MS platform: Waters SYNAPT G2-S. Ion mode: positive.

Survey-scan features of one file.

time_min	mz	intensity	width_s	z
14.12	763.483	1.9e3	5	-
14.12	637.389	1.9e3	6	-
14.12	603.495	1.8e3	14	-
14.12	687.517	1.5e3	6	-
14.12	619.096	1.5e3	6	-
14.12	763.525	1.5e3	7	-
14.12	793.490	1.4e3	10	-
14.12	605.457	1.4e3	9	-
14.12	380.223	1.3e3	21	-
14.12	767.345	1.2e3	10	-
14.14	499.128	5.6e3	5	-
14.14	451.279	5.5e3	26	1
14.14	663.454	3.6e3	46	-
14.14	721.476	3.4e3	8	-
14.14	761.468	3.1e3	13	-
14.14	753.521	1.7e3	31	-
14.14	369.352	1.7e3	11	-
14.14	453.215	1.2e3	4	-
14.14	670.564	1.1e3	9	-
14.15	341.018	6.4e3	5	-
14.15	445.120	6.2e3	6	-
14.15	659.478	5.3e3	9	1
14.15	455.333	5.2e3	6	-
14.15	515.101	5.1e3	5	-
14.15	399.196	4.4e3	5	-
14.15	757.555	4.3e3	22	-
14.15	726.539	2.4e3	7	-
14.15	751.482	2.1e3	24	-
14.15	517.099	2.0e3	5	-
14.15	451.298	1.9e3	10	-
14.15	744.492	1.9e3	23	-
14.15	551.504	1.8e3	8	-
14.15	1001.611	1.5e3	6	-
14.15	789.604	1.5e3	8	-
14.15	623.503	1.5e3	19	-
14.15	692.512	1.5e3	20	-
14.15	637.424	1.5e3	12	-
14.15	778.475	1.4e3	9	-
14.15	763.539	1.3e3	10	-
14.15	565.568	1.2e3	13	-
14.17	749.528	5.9e3	36	-
14.17	792.489	2.7e3	21	-
14.17	746.576	2.5e3	20	-
14.17	770.563	1.8e3	11	-
14.17	602.519	1.7e3	28	-
14.17	701.530	1.6e3	19	-
14.17	285.131	1.5e3	35	-
14.17	590.482	1.5e3	25	-
14.17	611.182	1.4e3	10	-
14.20	327.219	3.8e3	10	-
14.20	600.506	3.4e3	29	-
14.20	768.543	3.1e3	27	-
14.20	661.494	2.6e3	31	-
14.20	645.491	2.0e3	6	-
14.20	190.109	2.0e3	24	-
14.20	767.545	2.0e3	19	-
14.20	529.345	1.9e3	32	-
14.20	395.196	1.7e3	11	-
14.20	606.354	1.6e3	47	-
14.20	309.279	1.5e3	27	-
14.22	850.551	4.6e3	19	1
14.22	762.526	2.9e3	11	-
14.22	751.533	2.1e3	11	-
14.22	751.474	2.0e3	17	-
14.22	738.512	2.0e3	9	-
14.22	760.487	1.8e3	14	-
14.22	786.466	1.8e3	10	-
14.22	667.419	1.5e3	7	-
14.22	778.485	1.4e3	11	-
14.22	450.265	1.4e3	33	-
14.23	875.532	6.1e3	8	1
14.23	675.514	4.6e3	22	1
14.23	593.130	3.6e3	32	-
14.23	774.537	3.0e3	28	-
14.23	793.517	2.9e3	12	-
14.23	812.494	2.4e3	53	-
14.23	577.105	2.2e3	32	-
14.23	659.170	2.1e3	38	-
14.23	339.287	2.0e3	15	-
14.23	615.059	1.9e3	9	-
14.23	485.301	1.9e3	12	-
14.23	820.506	1.8e3	15	-
14.23	181.109	1.8e3	19	-
14.23	729.573	1.7e3	23	-
14.23	567.296	1.6e3	9	-
14.23	719.497	1.4e3	13	-
14.25	569.380	6.8e3	18	-
14.25	549.486	6.1e3	34	-
14.25	847.540	5.8e3	12	-
14.25	575.501	5.7e3	38	1
14.25	637.465	3.9e3	9	2
14.25	589.478	3.7e3	23	-
14.25	229.141	3.7e3	31	-
14.25	721.476	3.5e3	7	-
14.25	794.493	3.4e3	19	-
14.25	891.509	3.0e3	12	1
14.25	848.522	3.0e3	7	-
14.25	804.536	2.2e3	6	-
14.25	523.334	2.2e3	20	-
14.25	664.508	2.2e3	20	-
